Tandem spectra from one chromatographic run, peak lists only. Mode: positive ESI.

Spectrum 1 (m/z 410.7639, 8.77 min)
367.181 = 5%
362.211 = 14%
361.204 = 73%
357.230 = 8%
344.199 = 26%
343.196 = 100%
339.224 = 5%
337.206 = 11%
331.213 = 16%
313.208 = 5%
216.978 = 6%
184.073 = 10%
181.026 = 7%
180.958 = 7%
166.065 = 5%
163.017 = 16%
124.999 = 19%
86.097 = 10%

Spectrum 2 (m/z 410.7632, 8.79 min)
362.210 = 11%
361.205 = 54%
355.226 = 3%
345.206 = 5%
344.199 = 26%
343.195 = 100%
337.209 = 8%
331.216 = 13%
313.206 = 7%
216.979 = 5%
184.073 = 15%
183.034 = 4%
181.030 = 9%
163.016 = 18%
137.001 = 5%
125.001 = 15%
86.097 = 5%

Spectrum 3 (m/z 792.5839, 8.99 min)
792.587 = 18%
790.569 = 10%
782.569 = 5%
745.483 = 3%
737.473 = 5%
734.518 = 8%
733.511 = 16%
732.502 = 5%
731.499 = 8%
652.538 = 5%
651.536 = 11%
613.482 = 6%
609.520 = 3%
587.542 = 4%
185.077 = 8%
184.074 = 100%
146.983 = 18%
86.097 = 4%

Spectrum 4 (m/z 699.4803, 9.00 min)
699.480 = 41%
697.653 = 16%
696.650 = 21%
559.507 = 1%
364.266 = 1%
343.188 = 1%
339.295 = 2%
337.273 = 9%
313.298 = 2%
313.274 = 2%
312.298 = 21%
311.296 = 100%
310.290 = 1%
283.264 = 2%
266.286 = 1%
184.074 = 21%
125.135 = 1%

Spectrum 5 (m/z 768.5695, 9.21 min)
766.571 = 9%
755.544 = 2%
754.538 = 4%
722.480 = 2%
721.479 = 3%
709.517 = 5%
708.508 = 5%
707.498 = 12%
628.541 = 4%
627.536 = 6%
597.486 = 3%
561.523 = 3%
549.491 = 2%
185.078 = 7%
184.074 = 100%
164.992 = 2%
146.983 = 20%
86.097 = 5%

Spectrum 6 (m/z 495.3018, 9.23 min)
495.301 = 100%
492.546 = 1%

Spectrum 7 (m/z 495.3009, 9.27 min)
495.302 = 100%
492.551 = 2%

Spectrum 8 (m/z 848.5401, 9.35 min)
789.496 = 3%
783.567 = 14%
782.566 = 38%
781.556 = 45%
780.554 = 100%
723.492 = 11%
722.483 = 18%
721.478 = 32%
599.497 = 9%
598.488 = 9%
597.487 = 20%
577.508 = 5%
576.508 = 4%
575.505 = 8%
184.074 = 14%
164.991 = 3%
146.982 = 32%
86.097 = 6%

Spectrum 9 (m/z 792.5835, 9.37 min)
792.589 = 10%
790.569 = 4%
789.612 = 4%
789.565 = 5%
780.553 = 7%
747.495 = 3%
735.458 = 3%
733.515 = 6%
731.498 = 4%
730.484 = 6%
721.481 = 5%
651.535 = 4%
605.552 = 4%
597.483 = 4%
185.077 = 10%
184.074 = 100%
146.982 = 21%
86.097 = 5%

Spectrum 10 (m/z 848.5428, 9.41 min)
783.569 = 11%
782.565 = 34%
781.556 = 53%
780.550 = 100%
724.499 = 3%
723.492 = 10%
722.484 = 22%
721.480 = 38%
663.507 = 4%
599.504 = 6%
598.488 = 11%
597.485 = 19%
577.512 = 3%
575.502 = 10%
184.075 = 16%
164.993 = 4%
146.983 = 32%
86.097 = 8%

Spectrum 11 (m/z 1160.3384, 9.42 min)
806.564 = 10%
784.580 = 8%
783.569 = 12%
782.566 = 34%
781.555 = 41%
780.553 = 100%
760.582 = 5%
759.573 = 6%
758.570 = 12%
754.539 = 5%
723.491 = 8%
722.481 = 12%
721.479 = 25%
598.488 = 5%
597.485 = 13%
184.074 = 60%
146.982 = 17%
86.097 = 5%

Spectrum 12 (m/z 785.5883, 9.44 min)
785.587 = 3%
783.570 = 7%
782.565 = 15%
781.558 = 2%
724.497 = 4%
723.491 = 9%
722.482 = 2%
600.504 = 3%
599.500 = 8%
598.491 = 2%
578.521 = 2%
577.518 = 5%
185.077 = 6%
184.074 = 100%
164.993 = 1%
146.982 = 18%
125.000 = 2%
86.097 = 3%

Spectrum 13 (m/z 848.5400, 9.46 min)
846.590 = 3%
846.546 = 3%
783.572 = 10%
782.566 = 32%
781.556 = 47%
780.554 = 100%
723.497 = 9%
722.482 = 13%
721.480 = 36%
599.502 = 7%
598.486 = 10%
597.486 = 17%
576.507 = 4%
575.502 = 8%
184.074 = 10%
164.994 = 3%
146.982 = 38%
86.097 = 5%

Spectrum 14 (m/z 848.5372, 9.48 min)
846.586 = 3%
783.568 = 14%
782.566 = 34%
781.556 = 50%
780.553 = 100%
724.487 = 5%
723.490 = 13%
722.483 = 16%
721.478 = 41%
663.489 = 3%
599.502 = 6%
598.488 = 10%
597.488 = 27%
577.520 = 3%
576.502 = 3%
575.504 = 9%
184.075 = 9%
146.983 = 36%

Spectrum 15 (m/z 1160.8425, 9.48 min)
807.570 = 5%
806.568 = 8%
784.582 = 7%
783.571 = 12%
782.565 = 33%
781.556 = 45%
780.551 = 100%
760.587 = 5%
759.574 = 7%
758.570 = 14%
723.493 = 8%
722.482 = 12%
721.478 = 23%
598.488 = 5%
597.487 = 11%
184.074 = 58%
146.982 = 17%
86.097 = 6%

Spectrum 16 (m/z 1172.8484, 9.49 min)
809.591 = 8%
808.580 = 20%
807.575 = 16%
806.568 = 33%
804.553 = 7%
784.582 = 8%
783.570 = 11%
782.564 = 31%
781.557 = 42%
780.552 = 100%
758.574 = 8%
747.492 = 10%
723.494 = 9%
722.485 = 9%
721.479 = 25%
597.486 = 15%
184.074 = 59%
146.982 = 22%

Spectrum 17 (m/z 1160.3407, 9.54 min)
808.582 = 6%
807.566 = 5%
806.566 = 11%
786.598 = 4%
784.581 = 8%
783.571 = 12%
782.566 = 31%
781.555 = 40%
780.553 = 100%
759.572 = 9%
758.571 = 14%
723.494 = 7%
722.482 = 10%
721.480 = 24%
597.487 = 11%
184.075 = 58%
146.983 = 18%
86.097 = 5%

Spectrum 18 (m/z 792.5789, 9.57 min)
792.588 = 9%
790.541 = 11%
789.561 = 7%
781.558 = 5%
780.551 = 8%
747.498 = 8%
733.514 = 7%
730.487 = 8%
721.480 = 5%
650.522 = 5%
649.518 = 11%
623.500 = 4%
597.484 = 5%
185.077 = 9%
184.074 = 100%
164.009 = 10%
146.983 = 28%
86.097 = 5%

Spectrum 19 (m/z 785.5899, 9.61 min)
785.589 = 3%
783.572 = 6%
782.565 = 12%
781.557 = 1%
729.483 = 1%
724.500 = 3%
723.493 = 7%
600.504 = 3%
599.500 = 6%
598.490 = 2%
578.523 = 2%
577.518 = 4%
576.508 = 1%
185.077 = 5%
184.074 = 100%
146.982 = 15%
125.001 = 2%
86.097 = 3%

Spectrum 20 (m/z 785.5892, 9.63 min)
785.590 = 3%
783.571 = 6%
782.565 = 12%
781.555 = 1%
729.486 = 2%
724.497 = 3%
723.491 = 7%
722.483 = 1%
600.504 = 2%
599.499 = 6%
598.490 = 2%
578.523 = 1%
577.517 = 4%
185.077 = 6%
184.074 = 100%
146.982 = 14%
125.000 = 1%
86.097 = 2%

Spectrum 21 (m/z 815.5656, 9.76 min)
815.565 = 29%
813.524 = 4%
812.607 = 5%
812.520 = 7%
811.608 = 2%
759.526 = 5%
757.512 = 5%
756.504 = 7%
755.501 = 19%
635.500 = 3%
631.509 = 6%
628.537 = 2%
207.999 = 2%
186.078 = 2%
185.077 = 10%
184.074 = 100%
146.983 = 15%
86.097 = 3%

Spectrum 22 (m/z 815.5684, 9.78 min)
815.564 = 52%
813.527 = 5%
812.610 = 7%
812.519 = 5%
811.601 = 4%
759.518 = 6%
757.515 = 4%
756.506 = 7%
755.499 = 21%
635.502 = 3%
631.509 = 6%
629.542 = 4%
627.533 = 3%
207.999 = 4%
185.078 = 10%
184.074 = 100%
146.982 = 17%
86.096 = 4%

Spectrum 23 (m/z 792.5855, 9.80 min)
792.587 = 10%
790.539 = 11%
789.561 = 9%
780.552 = 9%
747.495 = 13%
733.513 = 7%
731.491 = 5%
730.488 = 10%
729.482 = 5%
650.519 = 5%
649.517 = 12%
623.500 = 4%
613.484 = 4%
185.078 = 8%
184.074 = 100%
164.009 = 9%
146.982 = 29%
86.097 = 5%

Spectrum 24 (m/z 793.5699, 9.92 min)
791.551 = 8%
790.556 = 14%
780.557 = 8%
748.501 = 5%
747.496 = 8%
737.473 = 7%
734.524 = 5%
733.510 = 11%
732.501 = 5%
731.495 = 12%
650.517 = 5%
649.516 = 9%
613.480 = 5%
185.076 = 5%
184.074 = 100%
164.009 = 7%
146.982 = 22%
86.097 = 5%

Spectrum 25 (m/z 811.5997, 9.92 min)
811.604 = 7%
809.587 = 27%
808.582 = 51%
807.571 = 6%
751.522 = 6%
750.513 = 15%
749.509 = 32%
748.499 = 4%
627.531 = 9%
626.520 = 12%
625.516 = 28%
624.506 = 7%
604.538 = 5%
603.535 = 14%
185.078 = 6%
184.074 = 100%
146.982 = 53%
86.097 = 7%

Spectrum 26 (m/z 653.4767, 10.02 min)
653.477 = 100%
651.433 = 4%
650.448 = 4%
518.327 = 2%
399.370 = 5%
398.364 = 13%
373.233 = 9%
370.334 = 19%
318.212 = 2%
317.209 = 11%
312.298 = 11%
311.295 = 36%
297.282 = 3%
284.267 = 6%
283.264 = 34%
226.955 = 2%
132.105 = 4%
95.086 = 3%

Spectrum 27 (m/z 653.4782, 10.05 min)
653.476 = 100%
651.526 = 2%
651.447 = 5%
650.503 = 2%
650.108 = 3%
649.770 = 8%
399.362 = 3%
398.359 = 13%
373.233 = 4%
371.339 = 5%
370.337 = 12%
318.211 = 5%
317.211 = 14%
312.301 = 8%
311.295 = 38%
297.283 = 3%
284.264 = 5%
283.264 = 35%

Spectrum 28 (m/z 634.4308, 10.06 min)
634.430 = 100%
632.504 = 10%
631.488 = 13%
430.339 = 5%
429.335 = 15%
362.924 = 6%
311.297 = 13%
283.266 = 15%
281.248 = 7%
255.230 = 8%
226.952 = 35%
158.963 = 5%

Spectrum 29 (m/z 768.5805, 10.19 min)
766.541 = 8%
723.499 = 4%
710.487 = 3%
709.483 = 6%
707.499 = 4%
627.529 = 4%
626.521 = 3%
625.514 = 9%
624.507 = 14%
623.500 = 2%
603.537 = 4%
585.488 = 5%
563.504 = 3%
185.078 = 6%
184.075 = 100%
164.009 = 12%
146.983 = 14%
120.967 = 4%

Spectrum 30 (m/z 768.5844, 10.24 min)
766.542 = 7%
765.556 = 4%
723.495 = 4%
709.483 = 5%
707.495 = 3%
629.547 = 2%
627.535 = 3%
626.517 = 3%
625.515 = 8%
624.505 = 11%
603.536 = 4%
585.485 = 4%
563.506 = 3%
185.077 = 4%
184.074 = 100%
164.010 = 13%
146.983 = 12%
120.966 = 5%

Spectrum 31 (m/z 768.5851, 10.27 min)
766.565 = 6%
765.561 = 2%
709.499 = 5%
707.500 = 3%
706.483 = 3%
627.531 = 3%
626.519 = 3%
625.513 = 9%
624.509 = 11%
623.506 = 2%
603.543 = 4%
585.489 = 4%
185.076 = 6%
184.074 = 100%
164.009 = 12%
146.983 = 14%
120.966 = 3%
86.098 = 3%

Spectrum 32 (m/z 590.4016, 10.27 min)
590.405 = 100%
588.552 = 22%
587.550 = 66%
587.428 = 4%

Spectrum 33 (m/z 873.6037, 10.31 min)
873.606 = 100%
871.572 = 2%
809.586 = 4%
809.488 = 7%
808.583 = 16%
808.491 = 18%
807.574 = 9%
806.568 = 30%
749.510 = 5%
748.491 = 4%
747.500 = 13%
625.512 = 2%
624.508 = 3%
623.504 = 5%
603.539 = 3%
601.516 = 2%
226.952 = 4%
146.983 = 7%

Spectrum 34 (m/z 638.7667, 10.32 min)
638.767 = 100%
636.435 = 5%
635.412 = 6%
312.301 = 11%
311.295 = 40%
310.289 = 5%
309.281 = 7%
283.265 = 51%
281.252 = 5%
255.233 = 20%

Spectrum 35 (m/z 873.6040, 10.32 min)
873.604 = 100%
810.592 = 3%
810.482 = 4%
809.595 = 6%
809.497 = 8%
808.584 = 23%
808.483 = 29%
807.571 = 12%
806.570 = 24%
802.546 = 4%
749.507 = 6%
748.500 = 6%
747.492 = 10%
625.512 = 4%
624.505 = 5%
623.503 = 7%
226.950 = 4%
146.982 = 12%

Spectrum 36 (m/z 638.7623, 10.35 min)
638.766 = 100%
635.493 = 5%
354.344 = 6%
311.295 = 40%
311.260 = 7%
310.283 = 4%
309.283 = 13%
284.270 = 17%
283.263 = 61%
281.252 = 7%
256.238 = 10%
255.230 = 21%
226.954 = 6%

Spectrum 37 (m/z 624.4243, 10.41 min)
624.425 = 14%
622.030 = 100%
621.425 = 2%
558.025 = 2%
541.010 = 2%
540.005 = 11%
477.990 = 5%
475.992 = 2%
455.993 = 1%
413.978 = 2%
393.972 = 2%
297.281 = 4%
284.270 = 1%
283.264 = 11%
270.251 = 1%
269.248 = 7%
255.233 = 6%

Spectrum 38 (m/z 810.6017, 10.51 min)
810.602 = 8%
808.581 = 13%
808.492 = 3%
807.570 = 6%
769.481 = 2%
749.511 = 7%
748.497 = 3%
672.505 = 2%
671.503 = 4%
626.521 = 3%
625.517 = 6%
624.505 = 4%
603.536 = 3%
185.077 = 6%
184.074 = 100%
164.008 = 3%
146.983 = 13%
86.097 = 3%

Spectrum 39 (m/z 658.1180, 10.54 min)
658.112 = 100%
656.493 = 25%
655.606 = 24%
655.487 = 44%
655.338 = 7%
654.600 = 24%
398.364 = 14%
370.340 = 14%
321.241 = 13%
317.203 = 7%
312.301 = 22%
311.299 = 48%
284.267 = 16%
283.266 = 51%

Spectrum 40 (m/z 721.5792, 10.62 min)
721.579 = 87%
719.533 = 6%
719.479 = 5%
718.533 = 12%
681.486 = 4%
597.489 = 2%
577.516 = 3%
399.276 = 6%
398.281 = 25%
397.276 = 100%
396.265 = 2%
348.296 = 3%
347.293 = 4%
311.295 = 2%
279.270 = 3%
226.952 = 8%
184.074 = 24%
148.998 = 6%

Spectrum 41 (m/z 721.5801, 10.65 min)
721.579 = 96%
719.546 = 5%
719.464 = 7%
718.540 = 5%
682.485 = 2%
681.481 = 4%
597.485 = 3%
578.529 = 3%
577.511 = 5%
575.502 = 4%
399.275 = 6%
398.280 = 26%
397.276 = 100%
347.297 = 5%
226.953 = 4%
184.074 = 40%
164.008 = 3%
148.998 = 4%

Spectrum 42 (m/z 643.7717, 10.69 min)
643.772 = 100%
642.167 = 7%
641.584 = 6%
641.443 = 8%
640.583 = 10%
312.300 = 7%
311.297 = 8%
284.269 = 8%
283.267 = 24%
255.230 = 6%

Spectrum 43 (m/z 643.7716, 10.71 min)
643.773 = 100%
642.157 = 5%
641.584 = 8%
641.515 = 6%
641.464 = 6%
641.410 = 5%
640.595 = 9%
539.441 = 5%
311.292 = 6%
284.267 = 10%
283.266 = 32%
255.234 = 9%
226.951 = 5%

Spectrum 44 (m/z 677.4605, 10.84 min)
677.460 = 87%
674.579 = 4%
398.358 = 6%
311.296 = 100%
297.283 = 56%
283.266 = 23%
226.955 = 10%
158.966 = 5%
129.989 = 4%

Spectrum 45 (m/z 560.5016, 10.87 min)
560.503 = 100%
557.438 = 1%

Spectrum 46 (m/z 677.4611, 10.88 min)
677.462 = 53%
674.504 = 7%
398.365 = 11%
311.296 = 100%
297.279 = 61%
283.263 = 22%
265.963 = 5%
226.955 = 12%
129.987 = 8%

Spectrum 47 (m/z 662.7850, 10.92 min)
662.785 = 100%
660.581 = 8%
659.578 = 14%
659.498 = 8%
560.501 = 6%
311.293 = 37%
309.280 = 9%
307.263 = 10%
283.263 = 39%
282.286 = 6%
281.244 = 6%
280.263 = 7%
265.961 = 5%
264.274 = 16%
262.254 = 9%
226.953 = 18%

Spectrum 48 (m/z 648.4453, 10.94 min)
648.445 = 100%
646.427 = 7%
311.295 = 6%
309.284 = 4%
297.275 = 5%
283.264 = 13%
265.959 = 5%
226.955 = 9%
158.966 = 7%
129.990 = 4%

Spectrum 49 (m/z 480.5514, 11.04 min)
480.551 = 100%
478.534 = 14%

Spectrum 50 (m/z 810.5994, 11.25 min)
810.601 = 11%
808.581 = 10%
807.572 = 4%
751.524 = 2%
750.508 = 3%
749.506 = 5%
748.498 = 2%
626.517 = 3%
625.517 = 6%
624.509 = 2%
603.538 = 2%
226.954 = 1%
207.997 = 2%
185.078 = 5%
184.074 = 100%
146.983 = 11%
125.002 = 2%
86.097 = 3%

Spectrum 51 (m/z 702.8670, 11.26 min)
699.653 = 9%
682.466 = 7%
682.134 = 4%
631.414 = 4%
362.928 = 13%
340.293 = 4%
339.291 = 19%
314.305 = 8%
313.299 = 9%
312.302 = 12%
311.295 = 11%
294.934 = 4%
227.960 = 4%
226.953 = 100%
184.076 = 11%
158.966 = 27%
129.989 = 4%
90.977 = 5%

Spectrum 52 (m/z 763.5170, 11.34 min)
719.461 = 5%
707.498 = 4%
705.482 = 8%
626.520 = 5%
625.518 = 19%
623.502 = 4%
622.495 = 4%
621.487 = 7%
339.289 = 6%
226.951 = 4%
185.077 = 4%
184.074 = 64%
164.009 = 10%
146.982 = 6%
120.968 = 6%
102.073 = 6%
101.071 = 100%
100.110 = 4%

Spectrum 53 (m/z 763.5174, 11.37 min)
763.509 = 5%
719.465 = 7%
707.501 = 3%
705.481 = 7%
626.527 = 4%
625.517 = 16%
621.480 = 7%
599.500 = 4%
339.290 = 7%
226.954 = 4%
185.078 = 5%
184.074 = 72%
164.009 = 11%
146.983 = 5%
120.966 = 4%
104.107 = 3%
102.073 = 6%
101.071 = 100%

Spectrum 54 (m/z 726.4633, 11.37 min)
703.448 = 1%
688.448 = 1%
687.444 = 10%
686.441 = 49%
685.437 = 100%

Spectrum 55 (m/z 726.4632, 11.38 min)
688.443 = 2%
687.445 = 10%
686.441 = 48%
685.437 = 100%

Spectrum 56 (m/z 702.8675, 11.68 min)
699.662 = 19%
699.517 = 4%
430.909 = 6%
362.926 = 12%
339.290 = 12%
314.307 = 11%
313.302 = 21%
312.299 = 29%
311.293 = 23%
294.944 = 8%
227.955 = 7%
226.953 = 100%
184.073 = 13%
158.965 = 26%
90.977 = 4%

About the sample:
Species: Mus musculus
Acquired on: impact
Preparation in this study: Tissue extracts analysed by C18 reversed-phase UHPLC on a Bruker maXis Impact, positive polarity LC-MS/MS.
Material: uterus
Method: C18 RP-UHPLC positive maXis Impact
Treatment: GBS colonization
